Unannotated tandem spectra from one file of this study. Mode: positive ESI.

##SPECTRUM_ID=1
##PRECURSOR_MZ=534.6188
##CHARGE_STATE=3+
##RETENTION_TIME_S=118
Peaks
115.0872[231]
129.1017[226]
136.0629[176]
166.0485[155]
183.0776[308]
198.1246[121]
200.1029[249]
226.1192[476]
235.1183[364]
258.9005[105]
263.8998[189]
275.9010[154]
276.9071[235]
281.9116[328]
288.9080[627]
295.1383[157]
300.9092[328]
306.9211[999]
318.9211[291]
322.9148[371]
347.9212[202]
365.9296[107]
433.8709[103]
447.8492[234]
474.8666[430]
492.8825[981]
493.8820[237]
886.4730[150]

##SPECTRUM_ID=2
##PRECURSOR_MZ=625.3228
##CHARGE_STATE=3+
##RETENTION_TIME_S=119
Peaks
129.1019[276]
131.0817[101]
133.0612[999]
136.0617[545]
141.1033[134]
157.0612[98]
159.1138[94]
164.9310[172]
166.0485[233]
183.0768[347]
187.0718[200]
198.1246[170]
200.1032[330]
204.0971[101]
225.0427[99]
226.1193[676]
235.1172[444]
295.1384[195]
297.1571[200]
301.0273[93]
384.1763[109]
394.2062[87]
406.0269[118]
425.2506[118]
448.9714[101]
462.2491[119]
886.4730[156]
967.3535[87]

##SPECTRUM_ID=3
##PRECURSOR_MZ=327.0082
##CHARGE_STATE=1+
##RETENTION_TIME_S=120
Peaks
70.0657[42]
98.9840[999]
174.9918[54]

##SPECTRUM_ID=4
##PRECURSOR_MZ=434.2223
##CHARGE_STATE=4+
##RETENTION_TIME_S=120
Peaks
129.0659[313]
129.1019[999]
130.0503[671]
130.1060[66]
136.0624[241]
143.1182[300]
147.0767[962]
151.0861[92]
167.0823[63]
171.1138[64]
172.0717[47]
175.0713[172]
183.1490[95]
185.0909[111]
186.1247[126]
195.0761[106]
201.1220[51]
213.0885[58]
223.1556[97]
225.1007[49]
226.1558[48]
236.0649[52]
251.1485[108]
253.0925[216]
254.1243[93]
350.1467[114]
384.2328[47]
951.4987[51]

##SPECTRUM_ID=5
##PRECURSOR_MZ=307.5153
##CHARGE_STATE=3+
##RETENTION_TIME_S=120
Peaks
70.0657[279]
72.0814[119]
76.0220[484]
76.0397[178]
84.0453[999]
84.0809[181]
85.0483[44]
86.0970[72]
110.0720[131]
116.0162[95]
129.1017[190]
130.0501[729]
131.0441[84]
136.0625[45]
140.0171[42]
142.0325[65]
144.0119[94]
156.0766[142]
162.0227[414]
177.0322[237]
179.0493[429]
231.0416[251]
233.0609[124]
235.0207[127]
243.0414[62]
245.0584[50]
257.0762[76]
355.0720[64]

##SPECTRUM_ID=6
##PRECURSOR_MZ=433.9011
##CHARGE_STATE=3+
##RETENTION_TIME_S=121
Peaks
97.0292[56]
101.0717[127]
102.0551[457]
104.9924[92]
110.0721[601]
112.0866[74]
129.0656[291]
129.1019[999]
130.0503[524]
130.1060[57]
136.0622[246]
143.1181[431]
147.0767[679]
149.0241[57]
171.1138[79]
175.0713[114]
177.0880[79]
183.1490[88]
185.0934[59]
186.1250[74]
195.0767[93]
223.1556[59]
225.0970[60]
226.1557[68]
251.1500[58]
253.0923[179]
254.1243[73]
350.1452[76]

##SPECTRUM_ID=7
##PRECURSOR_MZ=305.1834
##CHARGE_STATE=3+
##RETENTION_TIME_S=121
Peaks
69.0704[76]
70.0656[891]
72.0812[640]
74.0606[54]
84.0452[601]
84.0816[999]
86.0968[209]
102.0550[395]
110.0717[96]
111.1171[74]
115.0869[89]
116.0713[75]
129.1017[832]
143.1183[69]
144.0656[369]
155.0811[67]
162.0758[218]
169.1340[235]
173.0912[181]
183.1141[152]
183.1490[71]
197.1298[120]
201.0883[71]
201.1236[100]
264.0840[66]
281.9035[111]
318.2138[76]
358.2014[67]

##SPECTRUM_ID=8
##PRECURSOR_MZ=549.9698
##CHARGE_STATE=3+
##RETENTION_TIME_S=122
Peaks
129.1016[70]
130.0503[43]
136.0620[999]
378.8966[116]
451.9993[56]
531.9589[44]
549.9741[51]

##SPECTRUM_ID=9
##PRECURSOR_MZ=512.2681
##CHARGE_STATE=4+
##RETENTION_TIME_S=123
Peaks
141.1015[262]
145.0960[240]
155.0811[484]
165.0540[999]
173.0916[369]
182.0815[768]
226.1558[490]
241.0806[236]
247.1063[243]
283.1395[210]
301.0330[390]
316.9380[268]
354.2106[337]
411.7337[235]
428.7458[316]
452.8050[316]
453.7581[223]
463.8215[238]
469.7433[262]
470.7504[531]
471.7608[235]
512.2660[513]
561.3059[293]
625.3588[215]
838.3990[242]
890.8526[206]
895.4392[883]
896.4448[272]

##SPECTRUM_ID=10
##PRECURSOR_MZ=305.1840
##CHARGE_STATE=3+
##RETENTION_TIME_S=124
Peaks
69.0704[126]
70.0658[999]
72.0814[636]
74.0606[85]
84.0453[488]
84.0809[862]
86.0969[363]
102.0551[311]
104.0529[66]
110.0721[156]
111.1175[160]
115.0869[86]
116.0713[85]
118.0867[89]
120.0817[146]
129.1019[860]
130.0503[80]
136.0622[66]
144.0660[260]
162.0761[103]
169.1340[169]
173.0916[128]
183.1118[105]
197.1284[63]
201.1219[91]
245.1291[68]
281.9058[129]
282.8379[75]

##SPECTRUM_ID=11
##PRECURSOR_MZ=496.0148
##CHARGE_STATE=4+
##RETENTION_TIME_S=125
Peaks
141.1015[332]
152.0557[641]
158.0932[287]
175.1192[999]
177.0324[370]
181.0597[343]
183.1491[660]
209.0562[401]
226.0828[578]
240.1310[295]
247.1104[454]
249.0990[393]
254.0939[392]
293.0969[344]
344.2013[304]
348.0726[336]
353.2037[362]
358.6604[345]
367.2029[659]
406.7216[415]
415.7267[493]
416.2276[356]
437.1491[510]
516.2848[628]
602.3115[447]
603.2966[338]
716.3251[419]
758.3892[736]

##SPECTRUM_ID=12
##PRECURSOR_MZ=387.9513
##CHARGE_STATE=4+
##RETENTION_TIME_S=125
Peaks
110.0721[66]
120.0815[53]
129.1020[345]
130.0503[54]
136.0622[999]
141.1014[66]
148.0620[48]
164.0571[217]
169.0966[51]
175.0988[78]
175.1187[62]
177.0653[93]
178.0709[115]
192.0528[48]
199.1072[47]
248.0770[150]
301.0273[75]
316.4238[44]
325.4273[67]
384.7654[167]
401.7659[42]
402.7788[645]
419.7780[83]
420.7870[260]
426.7798[49]
440.7923[81]
443.7778[51]
444.7932[47]

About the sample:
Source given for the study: Rattus norvegicus
MS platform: Thermo Q Exactive HF-X Orbitrap
Run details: method: positive ion mode, reversed phase HSS T3; chromatography: Reversed phase; ACQUITY UPLC HSS T3 (100 x 2.1mm,1.8um); material: Rat H9C2 cell line
Data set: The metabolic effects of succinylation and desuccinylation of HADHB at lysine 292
